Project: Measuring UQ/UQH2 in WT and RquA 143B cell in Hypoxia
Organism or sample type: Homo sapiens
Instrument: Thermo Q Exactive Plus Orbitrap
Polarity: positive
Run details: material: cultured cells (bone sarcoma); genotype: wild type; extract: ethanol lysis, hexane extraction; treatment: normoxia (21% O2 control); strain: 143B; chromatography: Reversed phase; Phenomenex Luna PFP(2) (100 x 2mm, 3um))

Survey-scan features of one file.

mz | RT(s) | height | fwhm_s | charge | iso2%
717.528 | 27 | 2.9e5 | 8 | - | -
754.538 | 28 | 7.0e5 | 22 | 1 | 14
750.543 | 28 | 8.1e6 | 18 | 1 | 14
762.543 | 28 | 5.6e5 | 10 | 1 | -
818.570 | 28 | 3.3e5 | 7 | 1 | 15
701.537 | 28 | 3.1e5 | 11 | - | -
960.678 | 29 | 4.8e5 | 1 | 1 | -
981.630 | 29 | 3.4e5 | 1 | 1 | -
678.154 | 29 | 4.7e5 | 1 | 1 | 47
703.576 | 39 | 5.8e6 | 7 | 1 | -
776.559 | 40 | 7.5e5 | 7 | 1 | -
700.528 | 40 | 6.1e5 | 7 | - | -
730.536 | 40 | 5.4e5 | 7 | 1 | -
768.553 | 40 | 1.2e6 | 7 | 1 | -
792.553 | 41 | 4.9e6 | 6 | 1 | 15
764.521 | 43 | 3.0e5 | 10 | 1 | -
725.554 | 43 | 1.8e6 | 4 | - | -
772.525 | 43 | 1.2e6 | 7 | 1 | -
727.570 | 43 | 7.9e5 | 5 | 1 | -
746.510 | 43 | 4.2e5 | 7 | 1 | -
794.514 | 43 | 6.2e5 | 4 | 1 | 24
651.973 | 44 | 3.4e5 | 3 | 1 | 8
719.962 | 44 | 2.9e5 | 3 | 1 | -
862.501 | 44 | 3.4e5 | 5 | 1 | -
610.916 | 44 | 3.7e5 | 3 | 1 | -
692.835 | 44 | 9.5e5 | 3 | 1 | -
760.822 | 44 | 8.1e5 | 3 | 1 | 38
828.809 | 44 | 7.5e5 | 3 | 1 | 37
678.903 | 44 | 3.9e5 | 3 | 1 | -
814.872 | 44 | 3.0e5 | 3 | 1 | -
624.848 | 44 | 1.1e6 | 3 | 1 | 34
804.844 | 44 | 3.4e5 | 2 | 1 | 11
896.797 | 45 | 7.0e5 | 3 | 1 | 38
940.819 | 45 | 4.9e5 | 2 | 1 | -
872.831 | 45 | 4.5e5 | 2 | 1 | 7
972.490 | 45 | 3.0e5 | 5 | - | -
634.877 | 45 | 6.1e6 | 3 | 1 | 4
702.864 | 45 | 5.1e6 | 3 | 1 | 4
770.851 | 45 | 4.2e6 | 3 | 1 | 5
838.839 | 45 | 3.6e6 | 2 | 1 | 6
906.826 | 45 | 3.1e6 | 2 | 1 | 5
974.813 | 45 | 2.4e6 | 2 | 1 | 7
964.783 | 45 | 5.6e5 | 3 | 1 | 39
694.832 | 45 | 3.4e5 | 3 | - | -
904.501 | 45 | 4.1e5 | 6 | - | -
837.520 | 45 | 3.7e5 | 7 | 1 | -
746.890 | 45 | 3.3e5 | 3 | - | -
644.831 | 45 | 3.5e5 | 4 | 1 | 13
836.516 | 45 | 7.0e5 | 7 | - | -
815.539 | 45 | 6.6e5 | 10 | 1 | -
814.535 | 46 | 1.3e6 | 10 | - | -
786.825 | 46 | 1.2e6 | 2 | 1 | 12
854.813 | 46 | 9.8e5 | 2 | - | -
922.799 | 46 | 8.3e5 | 2 | - | -
990.787 | 46 | 6.3e5 | 2 | - | -
650.851 | 46 | 1.7e6 | 3 | 1 | 11
718.838 | 46 | 1.4e6 | 3 | 1 | 12
708.809 | 46 | 2.9e5 | 3 | - | -
640.822 | 47 | 3.3e5 | 3 | - | -
938.773 | 47 | 4.1e5 | 2 | - | -
734.812 | 47 | 6.2e5 | 2 | 1 | 18
802.799 | 47 | 5.2e5 | 2 | - | -
794.531 | 47 | 4.5e5 | 1 | - | -
870.786 | 47 | 4.5e5 | 2 | - | -
666.825 | 47 | 7.0e5 | 3 | 1 | 18
682.800 | 48 | 2.9e5 | 3 | 1 | 26
614.812 | 48 | 3.1e5 | 3 | - | -
852.488 | 49 | 3.3e5 | 4 | 1 | 30
788.504 | 50 | 4.3e5 | 5 | 1 | -
741.531 | 50 | 3.0e5 | 5 | - | -
830.509 | 50 | 7.4e5 | 3 | 1 | 22
742.538 | 51 | 7.5e5 | 20 | 1 | -
840.567 | 51 | 5.6e5 | 2 | 1 | 15
773.507 | 52 | 3.4e5 | 2 | 1 | -
751.546 | 52 | 1.7e6 | 18 | - | -
724.527 | 52 | 1.0e6 | 22 | - | -
796.543 | 52 | 1.0e6 | 2 | 1 | -
750.543 | 54 | 3.3e6 | 21 | - | -
752.527 | 54 | 1.7e6 | 3 | 1 | -
766.536 | 54 | 5.1e5 | 123 | - | -
700.528 | 54 | 4.6e5 | 21 | - | -
708.489 | 55 | 2.1e6 | 2 | 1 | 11
664.463 | 56 | 2.9e6 | 2 | 1 | 10
792.553 | 57 | 8.0e6 | 25 | 1 | -
706.598 | 57 | 6.4e5 | 49 | - | -
620.437 | 57 | 3.5e6 | 2 | 1 | 8
705.593 | 58 | 1.6e6 | 37 | - | -
704.585 | 58 | 1.5e6 | 29 | - | -
651.533 | 59 | 3.2e5 | 25 | - | -
738.543 | 62 | 5.2e5 | 29 | - | -
726.543 | 69 | 1.2e6 | 50 | - | -
627.534 | 77 | 7.6e5 | 67 | - | -
628.538 | 78 | 3.7e5 | 59 | - | -
704.570 | 79 | 1.1e6 | 11 | - | -
769.557 | 83 | 5.5e6 | 51 | - | -
790.533 | 84 | 5.5e5 | 55 | - | -
740.522 | 85 | 3.2e5 | 70 | - | -
770.560 | 86 | 1.5e6 | 53 | - | -
768.554 | 87 | 1.1e7 | 52 | - | -
718.538 | 87 | 6.1e6 | 64 | - | -
705.586 | 87 | 1.2e6 | 18 | - | -
719.541 | 88 | 2.7e6 | 63 | - | -
720.544 | 88 | 6.7e5 | 60 | - | -
706.592 | 99 | 3.7e5 | 22 | - | -
704.528 | 101 | 1.7e6 | 16 | - | -
679.510 | 103 | 8.8e5 | 75 | - | -
731.614 | 103 | 6.4e5 | 38 | 1 | -
678.507 | 104 | 2.2e6 | 75 | - | -
776.558 | 106 | 2.8e6 | 72 | 1 | -
603.532 | 106 | 6.2e5 | 85 | - | -
731.604 | 112 | 6.0e5 | 29 | - | -
746.560 | 119 | 8.9e5 | 78 | - | -
745.557 | 125 | 3.4e6 | 80 | - | -
663.571 | 125 | 2.2e6 | 3 | 1 | 9
658.619 | 125 | 1.3e6 | 3 | 1 | -
662.580 | 125 | 5.0e5 | 3 | - | -
641.589 | 125 | 3.1e5 | 3 | - | -
744.554 | 126 | 7.3e6 | 80 | - | -
681.586 | 126 | 3.3e5 | 3 | - | -
604.535 | 127 | 2.8e5 | 80 | - | -
794.568 | 132 | 2.5e6 | 87 | - | -
674.460 | 134 | 3.9e5 | 4 | 1 | -
795.572 | 139 | 1.2e6 | 86 | - | -
704.514 | 152 | 2.6e6 | 70 | - | -
730.538 | 152 | 2.2e6 | 54 | 1 | -
781.557 | 152 | 3.7e5 | 42 | - | -
705.525 | 153 | 9.0e5 | 53 | - | -
726.521 | 153 | 4.7e5 | 12 | - | -
774.542 | 153 | 3.3e5 | 68 | 1 | -
884.608 | 157 | 3.8e5 | 6 | 1 | 19
862.625 | 157 | 1.2e6 | 6 | 1 | 16
676.547 | 160 | 7.1e5 | 26 | - | -
675.544 | 161 | 1.7e6 | 26 | - | -
753.561 | 170 | 2.2e6 | 74 | - | -
732.550 | 170 | 3.0e5 | 21 | - | -
752.558 | 172 | 4.6e6 | 75 | - | -
692.523 | 172 | 4.5e5 | 63 | - | -
701.560 | 175 | 1.8e6 | 23 | - | -
702.546 | 178 | 2.9e6 | 54 | - | -
714.678 | 186 | 6.5e5 | 4 | 1 | 11
719.636 | 187 | 9.4e5 | 4 | 1 | -
731.546 | 190 | 4.6e5 | 20 | - | -
762.566 | 193 | 2.9e5 | 12 | 1 | -
689.559 | 194 | 1.1e6 | 30 | - | -
690.556 | 196 | 6.2e5 | 39 | - | -
664.532 | 196 | 3.1e5 | 42 | - | -
757.555 | 196 | 5.3e5 | 69 | - | -
701.412 | 199 | 4.9e5 | 1 | - | -
756.553 | 201 | 1.2e6 | 72 | - | -
807.572 | 206 | 1.4e6 | 52 | - | -
806.569 | 207 | 2.8e6 | 53 | - | -
731.524 | 210 | 3.0e5 | 10 | - | -
722.553 | 226 | 5.3e5 | 9 | - | -
683.564 | 226 | 5.0e5 | 7 | 1 | -
700.573 | 226 | 2.6e6 | 7 | - | -
701.575 | 226 | 1.3e6 | 8 | - | -
682.562 | 226 | 1.2e6 | 7 | - | -
726.560 | 228 | 7.1e5 | 19 | 1 | -
754.543 | 229 | 2.4e6 | 20 | 1 | -
728.533 | 229 | 1.9e6 | 39 | 1 | -
725.555 | 229 | 1.6e6 | 19 | - | -
832.584 | 232 | 2.9e6 | 39 | - | -
703.575 | 233 | 3.1e7 | 27 | 1 | -
688.493 | 234 | 3.4e5 | 13 | - | -
762.497 | 234 | 6.1e5 | 7 | 1 | -
708.544 | 234 | 2.5e6 | 41 | - | -
833.588 | 235 | 1.6e6 | 37 | - | -
706.537 | 236 | 2.3e7 | 41 | 1 | -
782.568 | 236 | 5.4e6 | 33 | - | -
820.587 | 237 | 2.9e5 | 71 | - | -
732.825 | 237 | 2.9e5 | 19 | - | -
705.583 | 237 | 3.7e6 | 29 | - | -
709.547 | 237 | 4.8e5 | 41 | - | -
783.571 | 238 | 2.7e6 | 33 | 1 | -
732.283 | 238 | 2.9e5 | 19 | - | -
767.574 | 238 | 5.0e5 | 19 | - | -
741.529 | 238 | 2.9e5 | 27 | - | -
734.559 | 238 | 4.6e6 | 20 | - | -
735.562 | 239 | 9.1e5 | 21 | - | -
812.517 | 239 | 7.6e5 | 4 | 1 | 20
732.553 | 239 | 3.9e7 | 20 | 1 | -
778.573 | 239 | 2.7e6 | 54 | 1 | -
771.574 | 239 | 1.0e6 | 41 | 1 | 8
766.572 | 239 | 9.9e5 | 21 | - | -
738.506 | 239 | 1.4e6 | 11 | 1 | 20
790.573 | 241 | 6.3e5 | 15 | 1 | -
758.568 | 241 | 1.5e7 | 14 | 1 | 13
808.583 | 241 | 6.0e6 | 16 | 1 | 15
770.570 | 241 | 2.1e6 | 43 | - | -
714.505 | 241 | 2.9e5 | 8 | 1 | -
780.565 | 241 | 8.8e5 | 26 | - | -
720.556 | 242 | 2.9e5 | 14 | - | -
788.513 | 243 | 5.0e5 | 5 | - | -
716.559 | 243 | 3.7e5 | 16 | - | -
796.586 | 243 | 2.8e6 | 9 | 1 | -
834.594 | 243 | 5.7e5 | 38 | - | -
792.577 | 243 | 5.2e5 | 17 | - | -
908.632 | 244 | 4.0e5 | 2 | 1 | 20
628.195 | 244 | 3.6e6 | 1 | 1 | 42
804.586 | 245 | 5.2e5 | 10 | - | -
